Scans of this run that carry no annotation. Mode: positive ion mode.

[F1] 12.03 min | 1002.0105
strong (>30%): 494.5652 495.5638
medium (5-30%): 226.9524 508.5440 362.9263 430.9078 702.8551 433.3027 341.2922 376.1656 287.1806 538.3019 371.1154 495.4697

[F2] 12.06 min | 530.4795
strong (>30%): 226.9538 528.5486 528.2849 158.9640
medium (5-30%): 527.5562 527.2913 243.9355 461.0033 286.9348 158.0194 239.1504 363.1630 527.4323 472.4378

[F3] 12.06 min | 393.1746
strong (>30%): 109.1029 204.0986 257.0724 337.1622 391.1512 150.1287 156.9905 255.9347 149.0287 226.9491 390.2191 352.1595 158.9646 390.2567

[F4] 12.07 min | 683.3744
strong (>30%): 158.9675 681.4282 478.9084 249.2023 320.9423 435.2248 136.1118 333.1805 661.4608 149.0408 680.7161 680.9625 272.9989 243.9407

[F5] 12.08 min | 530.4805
strong (>30%): 226.9529 530.4774
medium (5-30%): 527.2915 528.2930 527.3931 527.4282 528.3988 241.0627 144.1411 521.8757 340.3641 106.0630 158.9631 480.2388

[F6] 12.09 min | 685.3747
strong (>30%): 683.4335
medium (5-30%): 226.9526 158.9671 265.9573 239.1000 430.0897 614.3371 683.5803 245.1269 147.0670 299.0845 225.0532 122.0973 362.9228

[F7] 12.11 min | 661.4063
strong (>30%): 549.3350 437.2128 225.0755 438.2252 226.9542 524.8323 635.8715 659.3796 628.4122
medium (5-30%): 659.5916 179.0754 488.8680 150.1273 420.9024

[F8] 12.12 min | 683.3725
strong (>30%): 226.9482 429.0782 281.0533 355.0710 664.4523 266.9969 431.0833 356.0624 178.1646 294.9341 209.0412 320.0315 243.1559 663.4532

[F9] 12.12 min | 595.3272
strong (>30%): 158.9643 226.9511 525.2886 171.0681 592.4080 529.9255 420.4616 388.8577 271.1487 420.8983 363.9227 592.8943 492.5751 283.2669

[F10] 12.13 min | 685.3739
strong (>30%): 683.4314
medium (5-30%): 341.0226 355.0684 158.9628 239.0956 429.0909 224.9606 226.9499 520.5718 157.1056 362.9209 359.0378 430.0810 494.5751

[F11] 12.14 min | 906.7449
strong (>30%): 226.9511 494.5641 903.5576
medium (5-30%): 362.9219 430.9112 634.8744 294.9375 904.5616 702.8636 741.8682 770.8471 498.8942 634.0256 828.4246

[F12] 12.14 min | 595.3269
strong (>30%): 226.9507 254.2796 158.9661 555.4576 217.1154 525.2872 362.9270 530.5161 538.5854 527.2990 400.1883 438.4681 530.5482 226.8837

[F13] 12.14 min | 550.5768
strong (>30%): 508.5428
medium (5-30%): 509.5476 481.2575 550.5693 548.3361 210.1198 216.9219 267.1625 416.5046 441.2976 483.2828 375.7116 482.2903 548.5317

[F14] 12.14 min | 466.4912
strong (>30%): 464.2937 265.9624 463.3052 226.9496 463.7774 173.0856 219.9835 240.1706 362.9323 397.2282 160.0499 130.1613 320.8683 430.9217

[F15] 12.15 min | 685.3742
strong (>30%): 683.4312
medium (5-30%): 355.0743 221.0783 265.9621 225.0759 429.0889 497.2679 341.0190 496.2741 210.1877 614.3524 430.9086 681.5706 122.1024

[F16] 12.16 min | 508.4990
strong (>30%): 284.2971 256.2626
medium (5-30%): 437.2354 506.5627 441.2944 257.2661 285.2972 371.1635 439.1520 475.3026 270.3153 417.7566 455.8328 505.2974

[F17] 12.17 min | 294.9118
strong (>30%): 158.9630 293.2463 226.9534
medium (5-30%): 160.1334 149.0252 227.0038 161.1343 159.9695 187.0589 142.1201 102.0887 293.1099

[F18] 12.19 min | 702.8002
strong (>30%): 226.9517 430.9146 498.9087 158.9648 495.2679 362.9254 551.3300
medium (5-30%): 663.4492 566.8879 432.9168 294.9420 700.4653 439.2028 227.9610

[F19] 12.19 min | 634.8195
strong (>30%): 226.9523 362.9270 430.9163 158.9640
medium (5-30%): 569.3089 401.9444 498.8991 130.1571 122.0965 309.2845 363.0128 247.2113 632.5350 499.9207

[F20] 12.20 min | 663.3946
strong (>30%): 661.4656 495.2660 439.2009 225.0763
medium (5-30%): 489.3179 440.2041 496.2700 383.1421 601.4441 607.3893 551.3285 608.3882 549.3377 490.3178

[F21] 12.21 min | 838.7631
strong (>30%): 173.0788 226.9510
medium (5-30%): 702.8699 362.9270 174.0843 175.1245 498.9013 566.8939 158.9622 771.4903 635.8782 634.8689 430.9136 347.1758

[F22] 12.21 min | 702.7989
strong (>30%): 430.9118 663.4531 226.9539 495.2662 551.3293 158.9651 362.9303
medium (5-30%): 439.2016 498.9061 294.9391 607.3936 566.8882 383.1405 686.4458

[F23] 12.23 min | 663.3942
strong (>30%): 495.2673 661.4658 439.2051 496.2711
medium (5-30%): 383.1404 551.3262 607.3934 440.2039 158.9660 225.0745 608.3970 489.3148 441.2129 226.9543

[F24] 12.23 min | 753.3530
strong (>30%): 685.4359 686.4407
medium (5-30%): 94.0650 683.4293 687.4423 226.9519 751.6217 430.9164 751.4938 158.9682 710.3871 584.3944 711.3903 421.2523

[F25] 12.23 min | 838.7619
strong (>30%): 173.0787 226.9523
medium (5-30%): 174.0835 362.9287 566.8896 702.8665 174.1283 176.1422 498.9108 634.8796 178.1587 430.9137 227.9559 158.9617

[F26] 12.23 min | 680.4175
strong (>30%): 663.4550 495.2676 664.4568 551.3264
medium (5-30%): 439.2043 496.2708 552.3317 665.4672 440.2059 607.3869 608.3998 553.3417 497.2757 609.4064

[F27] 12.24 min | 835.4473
strong (>30%): 173.0786
medium (5-30%): 226.9516 430.9130 566.8884 702.8660 362.9281 831.5873 158.9635 634.8731 833.5764 174.0853
weak (<5%): 175.0842 498.9052 175.1235

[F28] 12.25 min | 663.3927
strong (>30%): 495.2658 661.4645 607.3901 439.2027
medium (5-30%): 496.2677 551.3286 383.1412 440.2040 552.3232 608.3906 226.9506 497.2705 362.9241 430.9217

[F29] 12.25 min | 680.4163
strong (>30%): 663.4531 495.2657 664.4556 551.3260
medium (5-30%): 496.2705 439.2016 665.4587 607.3917 440.2038 497.2707 226.9539 552.3281 383.1369 553.3358

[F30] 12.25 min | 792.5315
strong (>30%): 130.1591 136.1115
medium (5-30%): 226.9502 131.1609 685.4363 463.2746 125.1060 175.9670 371.1749 508.5369 205.1071 656.8643 686.4374 762.5307

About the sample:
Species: Cyanobacteria
Instrument: maXis
Preparation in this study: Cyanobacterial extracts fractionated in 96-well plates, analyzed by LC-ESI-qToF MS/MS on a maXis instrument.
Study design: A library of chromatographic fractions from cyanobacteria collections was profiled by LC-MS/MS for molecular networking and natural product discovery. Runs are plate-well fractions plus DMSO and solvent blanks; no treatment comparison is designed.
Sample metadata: method: LC-ESI-qToF MS/MS, maXis
Project: Cyanobacteria
